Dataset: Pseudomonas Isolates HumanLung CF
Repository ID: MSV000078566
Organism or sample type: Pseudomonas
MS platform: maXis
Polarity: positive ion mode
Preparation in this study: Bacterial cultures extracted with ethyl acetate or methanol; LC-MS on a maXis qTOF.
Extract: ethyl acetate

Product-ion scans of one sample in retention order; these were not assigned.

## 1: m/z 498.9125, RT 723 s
**+++ (above 50% of base peak)** 226.950
**++ (15-50%)** 158.964, 362.921
**+ (below 15%)** 160.039, 227.947, 287.069, 294.944, 430.912, 455.310, 496.242

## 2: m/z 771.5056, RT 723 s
**+++ (above 50% of base peak)** 226.952, 430.913, 498.901, 566.892
**++ (15-50%)** 158.964, 265.958, 362.924, 567.898, 634.879, 767.514

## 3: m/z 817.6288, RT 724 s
**+++ (above 50% of base peak)** 815.518
**+ (below 15%)** 158.960, 198.976, 265.963, 270.977, 355.065, 430.918, 577.547, 800.245, 813.583

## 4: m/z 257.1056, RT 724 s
**+++ (above 50% of base peak)** 106.854, 175.064, 187.067, 188.076, 189.085, 192.155, 240.124, 255.067, 255.154, 255.195

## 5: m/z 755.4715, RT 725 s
**+++ (above 50% of base peak)** 711.383, 712.383
**++ (15-50%)** 710.385, 713.388
**+ (below 15%)** 226.950, 694.346, 695.351, 696.355, 709.380, 755.461

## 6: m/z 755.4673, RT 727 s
**+++ (above 50% of base peak)** 711.381, 712.386
**++ (15-50%)** 710.385, 713.383
**+ (below 15%)** 655.317, 695.343, 696.350, 709.387, 714.386, 755.461

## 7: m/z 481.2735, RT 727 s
**+++ (above 50% of base peak)** 441.292
**++ (15-50%)** 213.065, 217.109, 277.019, 281.938, 441.355, 442.304, 456.514, 474.287, 479.250

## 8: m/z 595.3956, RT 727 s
**+++ (above 50% of base peak)** 525.289, 592.385
**++ (15-50%)** 133.090, 226.953, 256.963, 288.145, 459.887, 526.284, 529.320, 576.410

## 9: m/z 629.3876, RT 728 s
**+++ (above 50% of base peak)** 226.951, 430.907, 627.359
**++ (15-50%)** 149.993, 265.964, 272.123, 585.448, 609.727, 618.370, 627.486

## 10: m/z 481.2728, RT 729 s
**+++ (above 50% of base peak)** 441.296
**++ (15-50%)** 122.104, 149.022, 155.918, 226.951, 232.127, 355.220, 374.945, 416.217, 478.363

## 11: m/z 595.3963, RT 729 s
**+++ (above 50% of base peak)** 525.285
**++ (15-50%)** 106.948, 252.868, 259.111, 294.945, 393.181, 484.336, 505.291, 524.040, 550.585

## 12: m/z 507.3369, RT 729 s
**+++ (above 50% of base peak)** 504.508, 505.514
**++ (15-50%)** 166.091, 171.058, 254.243, 305.040, 307.163, 423.163, 505.305, 505.343

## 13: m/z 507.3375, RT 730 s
**+++ (above 50% of base peak)** 504.512
**++ (15-50%)** 230.958, 259.116, 375.226, 437.180, 437.230, 441.283, 504.284, 504.314, 505.514

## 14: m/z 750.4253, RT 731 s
**+++ (above 50% of base peak)** 709.380, 711.380
**++ (15-50%)** 710.382
**+ (below 15%)** 693.346, 695.347, 712.382, 713.385

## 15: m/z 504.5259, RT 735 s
**+++ (above 50% of base peak)** 437.235, 501.304
**++ (15-50%)** 149.095, 165.013, 210.116, 305.322, 315.940, 337.387, 353.240, 501.371

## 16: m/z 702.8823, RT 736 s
**+++ (above 50% of base peak)** 226.950, 430.914
**++ (15-50%)** 158.964, 265.959, 294.941, 362.929, 498.900, 566.890
**+ (below 15%)** 431.911, 634.872

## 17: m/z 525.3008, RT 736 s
**+++ (above 50% of base peak)** 480.518, 522.597, 523.599
**++ (15-50%)** 226.961, 227.206, 341.192, 355.248, 426.983, 522.253, 523.287

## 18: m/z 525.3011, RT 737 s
**+++ (above 50% of base peak)** 522.592
**++ (15-50%)** 108.081, 122.098, 270.315, 366.271, 455.245, 490.324, 522.654, 523.276, 523.598

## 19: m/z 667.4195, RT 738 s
**+++ (above 50% of base peak)** 629.372, 630.378
**++ (15-50%)** 226.950, 311.295
**+ (below 15%)** 227.954, 362.930, 525.862, 629.250, 664.435, 665.447

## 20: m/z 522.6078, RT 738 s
**+++ (above 50% of base peak)** 480.518
**++ (15-50%)** 51.078, 141.106, 216.928, 248.127, 455.320, 477.179, 503.298, 511.844, 520.540

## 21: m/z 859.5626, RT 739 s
**+++ (above 50% of base peak)** 158.966, 161.126, 221.974, 226.948, 257.102, 362.921, 583.872, 620.754, 856.214, 857.545

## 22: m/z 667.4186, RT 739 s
**+++ (above 50% of base peak)** 629.371
**++ (15-50%)** 629.429, 630.379, 665.531
**+ (below 15%)** 158.965, 226.953, 362.928, 648.095, 664.420, 665.465

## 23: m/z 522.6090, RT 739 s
**+++ (above 50% of base peak)** 224.769, 226.955, 294.937, 395.216, 439.172, 478.788, 480.510, 485.297, 519.320, 520.318

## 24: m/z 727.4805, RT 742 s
**+++ (above 50% of base peak)** 122.097, 685.435, 686.432
**++ (15-50%)** 158.966, 301.157, 563.503, 589.523, 641.414, 687.434, 725.820

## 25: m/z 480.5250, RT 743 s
**+++ (above 50% of base peak)** 240.152, 256.263, 257.271, 329.174, 370.267, 382.297, 441.300
**++ (15-50%)** 120.988, 226.954, 478.830

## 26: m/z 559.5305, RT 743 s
**+++ (above 50% of base peak)** 158.964, 177.056, 284.915, 341.029, 345.072, 405.361, 480.573, 516.344, 557.074, 557.376

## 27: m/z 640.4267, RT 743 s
**+++ (above 50% of base peak)** 158.961, 310.976, 369.001, 481.271, 553.300, 569.308, 576.671, 638.404
**++ (15-50%)** 226.951, 604.926

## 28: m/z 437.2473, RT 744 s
**+++ (above 50% of base peak)** 250.180, 435.222
**++ (15-50%)** 129.985, 150.811, 235.132, 243.044, 245.108, 245.781, 322.152, 382.201

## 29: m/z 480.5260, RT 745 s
**+++ (above 50% of base peak)** 441.290
**++ (15-50%)** 248.816, 256.259, 256.297, 282.283, 285.299, 312.330, 477.311, 478.282, 478.396

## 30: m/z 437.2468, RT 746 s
**+++ (above 50% of base peak)** 189.089, 196.992, 235.138, 241.150, 265.955, 300.006, 370.663, 371.169, 373.711, 429.841
